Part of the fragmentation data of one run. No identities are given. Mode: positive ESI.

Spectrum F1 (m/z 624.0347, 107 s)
| m/z | rel. int. |
|---|---|
| 622.0322 | 100 |
| 540.0052 | 14 |
| 455.9891 | 11 |
| 125.9905 | 11 |
| 475.9956 | 8 |
| 331.9482 | 8 |
| 477.9962 | 7 |
| 393.9635 | 7 |
| 329.9506 | 6 |
| 558.0131 | 5 |
| 351.9674 | 4 |
| 415.9703 | 4 |
| 291.9300 | 4 |
| 337.0985 | 4 |
| 541.0005 | 4 |
| 413.9672 | 4 |

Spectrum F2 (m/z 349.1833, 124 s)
| m/z | rel. int. |
|---|---|
| 349.1847 | 100 |
| 241.0721 | 4 |

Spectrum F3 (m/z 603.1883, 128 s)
| m/z | rel. int. |
|---|---|
| 313.0887 | 100 |
| 281.0623 | 33 |
| 314.0910 | 22 |
| 282.0629 | 5 |
| 313.1349 | 5 |
| 315.0903 | 5 |

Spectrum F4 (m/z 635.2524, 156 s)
| m/z | rel. int. |
|---|---|
| 329.1199 | 100 |
| 330.1228 | 19 |
| 343.0991 | 10 |
| 267.1195 | 10 |
| 293.0972 | 7 |
| 311.1118 | 5 |
| 221.1136 | 4 |
| 311.0756 | 4 |

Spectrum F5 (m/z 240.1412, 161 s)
| m/z | rel. int. |
|---|---|
| 240.1415 | 100 |
| 167.0662 | 10 |
| 163.1094 | 7 |
| 99.0267 | 6 |
| 223.1287 | 6 |
| 165.0889 | 5 |
| 238.1203 | 5 |
| 162.9729 | 4 |
| 129.0690 | 4 |
| 130.0738 | 4 |
| 180.9876 | 4 |
| 112.0238 | 3 |
| 221.0786 | 3 |
| 141.0729 | 3 |
| 163.0759 | 3 |
| 181.1217 | 3 |
| 140.0535 | 3 |
| 225.1302 | 3 |
| 109.0272 | 3 |
| 193.0899 | 3 |
| 133.0666 | 2 |
| 106.0641 | 2 |

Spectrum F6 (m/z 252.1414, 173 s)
| m/z | rel. int. |
|---|---|
| 252.1416 | 100 |
| 208.0803 | 12 |
| 103.0536 | 9 |
| 151.0745 | 9 |
| 109.0996 | 7 |
| 99.0062 | 7 |
| 173.1339 | 7 |
| 236.0729 | 7 |
| 125.0946 | 6 |
| 180.0897 | 6 |
| 137.0948 | 6 |
| 153.0590 | 6 |
| 168.0677 | 6 |
| 131.0552 | 6 |
| 193.0864 | 5 |
| 141.0667 | 5 |
| 175.0751 | 5 |
| 145.0997 | 5 |
| 165.0661 | 5 |
| 223.1470 | 5 |
| 119.0841 | 5 |
| 123.0447 | 5 |

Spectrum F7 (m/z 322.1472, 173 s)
| m/z | rel. int. |
|---|---|
| 322.1468 | 100 |
| 166.0676 | 18 |
| 194.0985 | 15 |
| 181.0917 | 13 |
| 140.0537 | 11 |
| 109.0994 | 11 |
| 151.0742 | 10 |
| 208.1132 | 10 |
| 190.1557 | 10 |
| 243.1399 | 9 |
| 148.1107 | 8 |
| 180.0831 | 7 |
| 116.0521 | 7 |
| 223.1360 | 7 |
| 145.1006 | 7 |
| 105.0710 | 7 |
| 128.0615 | 7 |
| 134.0973 | 7 |
| 306.1502 | 7 |
| 303.1579 | 6 |
| 161.0960 | 6 |
| 112.0187 | 6 |

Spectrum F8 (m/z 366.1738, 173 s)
| m/z | rel. int. |
|---|---|
| 366.1730 | 100 |
| 348.1622 | 23 |
| 287.1636 | 22 |
| 109.1002 | 19 |
| 348.1244 | 18 |
| 330.1186 | 12 |
| 231.1352 | 11 |
| 149.0958 | 11 |
| 332.1931 | 10 |
| 129.0704 | 10 |
| 135.0829 | 10 |
| 333.0606 | 10 |
| 121.0634 | 9 |
| 364.1828 | 9 |
| 208.0793 | 9 |
| 157.1012 | 9 |
| 131.0854 | 9 |
| 147.0800 | 9 |
| 364.1537 | 9 |
| 305.1749 | 9 |
| 99.0279 | 8 |
| 151.0733 | 8 |

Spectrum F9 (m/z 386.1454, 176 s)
| m/z | rel. int. |
|---|---|
| 386.1440 | 100 |
| 306.1541 | 10 |
| 173.0997 | 7 |
| 131.0861 | 6 |
| 159.0789 | 5 |
| 143.0872 | 5 |
| 161.0949 | 5 |
| 133.0834 | 5 |
| 149.0922 | 4 |
| 255.1395 | 4 |
| 159.1184 | 4 |
| 185.1358 | 4 |
| 384.2208 | 4 |
| 177.0983 | 4 |
| 384.1490 | 4 |
| 119.0856 | 4 |
| 171.0983 | 4 |
| 273.1886 | 4 |
| 295.1773 | 4 |
| 137.0643 | 4 |
| 145.1010 | 4 |
| 157.1053 | 4 |

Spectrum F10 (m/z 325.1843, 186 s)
| m/z | rel. int. |
|---|---|
| 323.1894 | 100 |
| 322.1837 | 17 |
| 325.1837 | 10 |

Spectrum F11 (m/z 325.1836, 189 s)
| m/z | rel. int. |
|---|---|
| 323.1872 | 100 |
| 322.1832 | 15 |
| 325.1838 | 6 |

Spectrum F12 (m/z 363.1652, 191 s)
| m/z | rel. int. |
|---|---|
| 363.1631 | 100 |
| 361.1993 | 12 |
| 161.0947 | 8 |
| 151.0767 | 8 |
| 245.1174 | 7 |
| 188.0486 | 7 |
| 109.1020 | 6 |
| 131.0861 | 6 |
| 168.0462 | 6 |
| 286.1559 | 6 |
| 233.1215 | 6 |
| 137.0578 | 6 |
| 159.0777 | 6 |
| 301.1765 | 6 |
| 159.1136 | 6 |
| 143.0867 | 6 |
| 137.0950 | 5 |
| 163.1105 | 5 |
| 163.0737 | 5 |
| 147.1154 | 5 |
| 142.0787 | 5 |
| 347.1782 | 5 |

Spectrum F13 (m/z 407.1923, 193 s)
| m/z | rel. int. |
|---|---|
| 407.1897 | 100 |
| 177.0899 | 29 |
| 133.1017 | 25 |
| 123.0814 | 18 |
| 293.2133 | 17 |
| 405.2622 | 17 |
| 175.1107 | 16 |
| 345.2040 | 14 |
| 376.2283 | 14 |
| 327.1945 | 14 |
| 215.1448 | 13 |
| 329.1748 | 13 |
| 149.0932 | 12 |
| 159.1155 | 12 |
| 347.1882 | 12 |
| 405.1945 | 12 |
| 175.0751 | 11 |
| 177.1931 | 11 |
| 270.1845 | 11 |
| 135.1098 | 11 |
| 140.0542 | 11 |
| 109.1025 | 10 |

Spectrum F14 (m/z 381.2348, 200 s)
| m/z | rel. int. |
|---|---|
| 168.0471 | 100 |
| 381.2359 | 27 |
| 334.1413 | 18 |
| 305.1338 | 17 |
| 362.1809 | 10 |
| 169.0482 | 7 |
| 154.0706 | 7 |
| 361.2035 | 7 |
| 344.1642 | 6 |
| 379.2150 | 6 |
| 167.0370 | 6 |
| 126.0005 | 5 |
| 107.0475 | 5 |
| 194.0948 | 5 |
| 178.0708 | 5 |
| 301.1359 | 5 |
| 123.0457 | 5 |
| 135.1173 | 5 |
| 166.0282 | 5 |
| 109.0650 | 4 |
| 172.0807 | 4 |
| 134.0703 | 4 |

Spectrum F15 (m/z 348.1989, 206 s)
| m/z | rel. int. |
|---|---|
| 348.1990 | 100 |
| 332.1326 | 21 |
| 314.1204 | 11 |
| 105.0687 | 11 |
| 152.0506 | 9 |
| 184.0437 | 9 |
| 166.0320 | 9 |
| 161.0579 | 7 |
| 145.1039 | 6 |
| 296.1082 | 6 |
| 220.1162 | 6 |
| 249.1290 | 6 |
| 131.0879 | 6 |
| 329.1736 | 5 |
| 173.0978 | 5 |
| 109.0993 | 5 |
| 135.0847 | 5 |
| 123.0835 | 5 |
| 188.0552 | 5 |
| 182.0655 | 5 |
| 109.0669 | 4 |
| 138.0392 | 4 |

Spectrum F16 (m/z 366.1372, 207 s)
| m/z | rel. int. |
|---|---|
| 196.0428 | 100 |
| 366.1361 | 43 |
| 126.0367 | 42 |
| 184.0428 | 41 |
| 138.0363 | 27 |
| 168.0467 | 19 |
| 154.0326 | 18 |
| 97.0102 | 15 |
| 139.0446 | 12 |
| 166.0308 | 10 |
| 348.1326 | 8 |
| 332.1321 | 8 |
| 349.1602 | 7 |
| 109.0994 | 7 |
| 173.0933 | 7 |
| 133.0984 | 7 |
| 149.0939 | 7 |
| 140.0524 | 7 |
| 117.0690 | 6 |
| 264.0991 | 6 |
| 112.0223 | 6 |
| 178.0693 | 6 |

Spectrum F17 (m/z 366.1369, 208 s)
| m/z | rel. int. |
|---|---|
| 348.1630 | 100 |
| 298.1258 | 42 |
| 154.0682 | 32 |
| 349.1659 | 21 |
| 152.0537 | 17 |
| 196.0432 | 13 |
| 107.0468 | 11 |
| 153.0606 | 11 |
| 270.1283 | 9 |
| 138.0378 | 9 |
| 117.0688 | 8 |
| 330.1477 | 8 |
| 316.1342 | 7 |
| 184.0417 | 7 |
| 133.0636 | 7 |
| 208.0788 | 7 |
| 350.1560 | 7 |
| 126.0367 | 6 |
| 119.0865 | 6 |
| 135.0807 | 6 |
| 105.0689 | 5 |
| 288.1411 | 5 |

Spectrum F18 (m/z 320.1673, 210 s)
| m/z | rel. int. |
|---|---|
| 320.1678 | 100 |
| 301.2134 | 18 |
| 162.9708 | 14 |
| 203.1390 | 12 |
| 131.0862 | 11 |
| 180.9844 | 11 |
| 135.1147 | 10 |
| 119.0851 | 10 |
| 133.0981 | 10 |
| 169.1017 | 10 |
| 149.0986 | 9 |
| 157.1010 | 9 |
| 159.1168 | 9 |
| 125.0606 | 9 |
| 145.1010 | 9 |
| 151.1084 | 8 |
| 107.0842 | 8 |
| 105.0684 | 8 |
| 147.1185 | 8 |
| 133.0642 | 8 |
| 161.1289 | 8 |
| 171.1142 | 8 |

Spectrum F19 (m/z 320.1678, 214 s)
| m/z | rel. int. |
|---|---|
| 320.1671 | 100 |
| 121.0998 | 17 |
| 145.1035 | 17 |
| 301.2156 | 16 |
| 162.9752 | 13 |
| 283.2043 | 13 |
| 197.1340 | 12 |
| 282.1912 | 12 |
| 129.0672 | 12 |
| 135.0810 | 11 |
| 139.1124 | 10 |
| 185.1347 | 10 |
| 131.0858 | 10 |
| 146.0740 | 10 |
| 119.0855 | 10 |
| 147.1188 | 10 |
| 160.0908 | 9 |
| 185.0943 | 9 |
| 133.1030 | 9 |
| 285.2141 | 9 |
| 200.1471 | 9 |
| 199.1163 | 9 |

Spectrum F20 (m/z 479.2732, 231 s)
| m/z | rel. int. |
|---|---|
| 479.2729 | 100 |
| 291.1665 | 16 |
| 363.2269 | 10 |
| 339.1920 | 4 |
| 292.1585 | 4 |
| 177.0878 | 4 |
| 364.2336 | 3 |
| 283.1508 | 3 |
| 139.0355 | 2 |
| 188.0523 | 2 |
| 399.2126 | 2 |
| 340.1948 | 2 |
| 357.2024 | 2 |
| 400.2064 | 2 |
| 253.1385 | 2 |
| 477.2301 | 1 |
| 307.1614 | 1 |
| 293.1696 | 1 |
| 211.1034 | 1 |
| 341.1949 | 1 |
| 149.0937 | 1 |
| 327.0968 | 1 |

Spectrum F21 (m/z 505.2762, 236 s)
| m/z | rel. int. |
|---|---|
| 505.2765 | 100 |
| 353.1550 | 7 |
| 257.0939 | 5 |
| 145.0986 | 4 |
| 287.1618 | 4 |
| 503.2281 | 4 |
| 219.1004 | 3 |
| 109.1052 | 3 |
| 173.1306 | 3 |
| 177.0865 | 3 |
| 217.1289 | 3 |
| 255.1224 | 3 |
| 502.2213 | 3 |
| 341.1582 | 3 |
| 503.3013 | 2 |
| 359.2283 | 2 |
| 256.1283 | 2 |
| 367.1762 | 2 |
| 253.1084 | 2 |
| 147.0762 | 2 |
| 359.2701 | 2 |
| 360.2172 | 2 |

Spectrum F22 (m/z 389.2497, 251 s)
| m/z | rel. int. |
|---|---|
| 389.2511 | 100 |
| 237.1616 | 9 |
| 387.2105 | 9 |
| 109.0992 | 9 |
| 159.0787 | 8 |
| 178.0666 | 8 |
| 387.1170 | 7 |
| 149.0246 | 7 |
| 313.1758 | 7 |
| 125.0588 | 7 |
| 171.1125 | 6 |
| 157.0860 | 6 |
| 374.2135 | 5 |
| 265.1268 | 5 |
| 313.1381 | 5 |
| 215.1180 | 5 |
| 131.0847 | 5 |
| 168.0907 | 5 |
| 215.1473 | 5 |

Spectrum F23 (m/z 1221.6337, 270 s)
| m/z | rel. int. |
|---|---|
| 437.1913 | 100 |
| 829.4143 | 49 |
| 438.1927 | 27 |
| 830.4144 | 22 |
| 405.1649 | 11 |
| 831.4202 | 8 |
| 439.1952 | 5 |
| 337.1796 | 5 |

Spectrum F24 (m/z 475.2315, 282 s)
| m/z | rel. int. |
|---|---|
| 475.2303 | 100 |
| 415.2081 | 17 |
| 147.0398 | 16 |
| 387.2150 | 14 |
| 327.1965 | 9 |
| 149.1013 | 9 |
| 232.1036 | 9 |
| 315.1998 | 8 |
| 207.1382 | 7 |
| 273.0953 | 7 |
| 237.1272 | 7 |
| 399.2149 | 6 |
| 416.2054 | 5 |
| 129.0681 | 5 |
| 117.0701 | 5 |
| 194.1079 | 5 |
| 191.1474 | 5 |
| 157.0656 | 5 |
| 159.0799 | 5 |
| 233.1219 | 5 |
| 121.1008 | 5 |
| 219.1058 | 5 |

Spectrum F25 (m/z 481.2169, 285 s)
| m/z | rel. int. |
|---|---|
| 481.2158 | 100 |
| 369.2521 | 35 |
| 250.1821 | 21 |
| 347.2685 | 13 |
| 152.1063 | 11 |
| 107.0866 | 8 |
| 109.1010 | 7 |
| 135.0805 | 7 |
| 370.2529 | 7 |
| 348.2756 | 6 |
| 479.2875 | 5 |
| 98.0943 | 5 |
| 313.2012 | 5 |
| 316.2055 | 5 |
| 147.1181 | 4 |

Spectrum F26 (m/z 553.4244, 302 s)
| m/z | rel. int. |
|---|---|
| 553.4233 | 100 |
| 119.0835 | 10 |
| 255.1352 | 10 |
| 535.4156 | 9 |
| 271.2375 | 9 |
| 158.1144 | 9 |
| 317.2437 | 9 |
| 107.0840 | 8 |
| 517.4026 | 8 |
| 143.0823 | 8 |
| 277.2113 | 8 |
| 161.1343 | 8 |
| 135.0796 | 8 |
| 193.1299 | 8 |
| 156.0841 | 8 |
| 225.1745 | 8 |
| 105.0718 | 8 |
| 169.0973 | 8 |
| 109.0988 | 7 |
| 237.1614 | 7 |
| 171.1162 | 7 |
| 187.1498 | 7 |

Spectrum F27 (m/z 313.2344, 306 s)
| m/z | rel. int. |
|---|---|
| 313.2343 | 100 |
| 293.2109 | 13 |
| 277.2180 | 4 |
| 311.2265 | 4 |
| 161.1307 | 3 |
| 105.0681 | 3 |
| 157.1015 | 3 |
| 181.1012 | 3 |
| 143.0837 | 3 |
| 119.0847 | 2 |

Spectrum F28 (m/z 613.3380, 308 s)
| m/z | rel. int. |
|---|---|
| 613.3375 | 100 |
| 301.2118 | 12 |
| 341.2130 | 12 |
| 291.1930 | 10 |
| 315.1931 | 9 |
| 143.0862 | 7 |
| 292.1979 | 7 |
| 361.2082 | 7 |
| 299.1609 | 7 |
| 293.2110 | 6 |
| 197.1015 | 6 |
| 515.2318 | 6 |
| 497.2745 | 6 |
| 342.2099 | 5 |
| 611.3506 | 5 |
| 242.1144 | 4 |
| 316.1991 | 4 |

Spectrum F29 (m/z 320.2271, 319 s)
| m/z | rel. int. |
|---|---|
| 318.1514 | 100 |
| 272.1455 | 44 |
| 300.1398 | 20 |
| 152.0529 | 18 |
| 301.2142 | 17 |
| 320.2254 | 16 |
| 153.0555 | 15 |
| 273.1495 | 12 |
| 244.1142 | 10 |
| 179.0746 | 9 |
| 302.1431 | 8 |
| 302.2181 | 8 |
| 301.1400 | 7 |
| 119.0872 | 7 |
| 190.0641 | 7 |
| 189.0624 | 7 |
| 161.1316 | 6 |
| 180.0441 | 6 |
| 163.0460 | 6 |
| 164.0556 | 6 |
| 93.0664 | 6 |
| 137.0285 | 5 |

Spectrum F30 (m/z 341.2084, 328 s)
| m/z | rel. int. |
|---|---|
| 324.2894 | 100 |
| 341.2094 | 34 |
| 325.2915 | 20 |
| 339.1938 | 13 |
| 142.1225 | 10 |
| 109.1005 | 7 |
| 182.1506 | 6 |
| 323.1998 | 6 |
| 105.0640 | 5 |
| 268.2268 | 4 |
| 134.0983 | 4 |
| 263.1277 | 4 |

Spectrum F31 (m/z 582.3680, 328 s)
| m/z | rel. int. |
|---|---|
| 582.3674 | 100 |
| 291.1961 | 23 |
| 243.1202 | 16 |
| 364.2867 | 14 |

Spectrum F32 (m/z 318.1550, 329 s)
| m/z | rel. int. |
|---|---|
| 318.1547 | 100 |
| 300.1421 | 36 |
| 152.0528 | 25 |
| 272.1471 | 23 |
| 178.0683 | 15 |
| 164.0528 | 14 |
| 153.0596 | 13 |
| 179.0753 | 13 |
| 107.0491 | 9 |
| 99.0259 | 6 |
| 301.1447 | 6 |
| 97.0108 | 6 |
| 192.0837 | 4 |
| 273.1499 | 4 |
| 166.0683 | 4 |
| 194.0993 | 4 |
| 204.0826 | 3 |
| 190.0684 | 3 |
| 150.0370 | 3 |
| 147.0801 | 3 |
| 180.0815 | 3 |
| 129.0690 | 2 |

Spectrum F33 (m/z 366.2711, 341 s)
| m/z | rel. int. |
|---|---|
| 366.2697 | 100 |
| 347.2607 | 57 |
| 151.0718 | 16 |
| 194.1312 | 15 |
| 165.0894 | 10 |
| 348.2552 | 10 |
| 149.1019 | 10 |
| 137.0964 | 9 |
| 305.2482 | 8 |

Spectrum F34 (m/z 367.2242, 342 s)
| m/z | rel. int. |
|---|---|
| 365.2691 | 100 |
| 347.2571 | 19 |
| 367.2254 | 15 |
| 365.3273 | 11 |
| 156.0941 | 7 |
| 349.2076 | 7 |
| 165.0916 | 7 |
| 365.1878 | 6 |
| 335.2200 | 6 |
| 151.0721 | 6 |
| 194.1239 | 6 |
| 365.1369 | 5 |
| 349.2699 | 5 |

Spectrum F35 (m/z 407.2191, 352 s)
| m/z | rel. int. |
|---|---|
| 405.2592 | 100 |
| 407.2194 | 92 |
| 347.1973 | 12 |
| 387.2495 | 9 |
| 293.1358 | 7 |

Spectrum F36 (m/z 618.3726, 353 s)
| m/z | rel. int. |
|---|---|
| 618.3705 | 100 |
| 278.1360 | 35 |
| 152.0686 | 30 |
| 291.1693 | 23 |
| 363.2248 | 16 |
| 134.0559 | 11 |
| 167.0668 | 9 |
| 381.2367 | 6 |
| 540.0073 | 5 |
| 382.2377 | 5 |
| 492.2981 | 5 |
| 364.2263 | 4 |
| 317.2113 | 4 |
| 349.1960 | 4 |
| 558.0179 | 4 |
| 281.1826 | 4 |
| 615.3572 | 4 |
| 292.1689 | 3 |
| 153.0664 | 3 |
| 279.1375 | 3 |
| 361.2328 | 3 |
| 287.9502 | 3 |

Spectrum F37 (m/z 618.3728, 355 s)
| m/z | rel. int. |
|---|---|
| 618.3718 | 100 |
| 152.0680 | 25 |
| 291.1681 | 22 |
| 278.1328 | 20 |
| 363.2230 | 16 |
| 134.0579 | 10 |
| 167.0648 | 8 |
| 381.2376 | 8 |
| 393.9678 | 5 |
| 540.0060 | 4 |
| 112.0835 | 4 |
| 279.1328 | 4 |
| 364.2298 | 4 |
| 540.6085 | 3 |
| 303.2257 | 3 |
| 292.1636 | 3 |
| 307.1678 | 3 |
| 135.0611 | 3 |
| 331.9599 | 3 |
| 153.0728 | 3 |
| 317.2075 | 3 |
| 361.2397 | 3 |

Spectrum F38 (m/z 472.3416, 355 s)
| m/z | rel. int. |
|---|---|
| 230.1537 | 100 |
| 472.3430 | 43 |
| 105.0697 | 32 |
| 231.1552 | 14 |
| 277.2150 | 7 |
| 232.1597 | 6 |
| 387.2866 | 5 |

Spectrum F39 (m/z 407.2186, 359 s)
| m/z | rel. int. |
|---|---|
| 407.2181 | 100 |
| 405.2597 | 70 |
| 405.1909 | 8 |

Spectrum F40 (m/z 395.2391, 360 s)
| m/z | rel. int. |
|---|---|
| 395.2386 | 100 |
| 335.2198 | 17 |
| 275.1966 | 13 |
| 317.2038 | 12 |
| 167.0435 | 10 |
| 364.2813 | 9 |
| 109.0973 | 8 |
| 313.2340 | 7 |
| 296.2821 | 7 |
| 316.0704 | 7 |
| 336.2122 | 7 |
| 253.1084 | 6 |
| 172.0951 | 5 |
| 179.0781 | 5 |

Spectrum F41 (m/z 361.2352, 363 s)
| m/z | rel. int. |
|---|---|
| 361.2350 | 100 |
| 201.1635 | 4 |

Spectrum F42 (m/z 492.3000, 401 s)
| m/z | rel. int. |
|---|---|
| 492.2988 | 100 |
| 405.2579 | 19 |
| 379.1704 | 14 |
| 230.1003 | 12 |
| 149.0924 | 11 |

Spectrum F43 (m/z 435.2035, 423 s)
| m/z | rel. int. |
|---|---|
| 435.2032 | 100 |
| 172.1045 | 6 |

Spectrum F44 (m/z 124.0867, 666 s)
| m/z | rel. int. |
|---|---|
| 124.0871 | 100 |
| 107.0592 | 5 |

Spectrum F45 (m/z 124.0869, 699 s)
| m/z | rel. int. |
|---|---|
| 124.0876 | 100 |
| 122.0798 | 9 |

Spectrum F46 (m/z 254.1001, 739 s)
| m/z | rel. int. |
|---|---|
| 172.0980 | 100 |
| 254.0998 | 24 |
| 173.1016 | 10 |
| 195.0737 | 5 |
| 112.0764 | 4 |
| 194.0751 | 4 |

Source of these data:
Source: Cyanobacteria
Instrument: maXis
Study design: A library of fractions from cyanobacterial collections was profiled by LC-MS/MS for natural product discovery on plates 32, 33 and 34. Runs are fractions of different collections plus solvent blanks; no experimental groups are compared.
Study: Cyanobacteria Plate 32 33 34
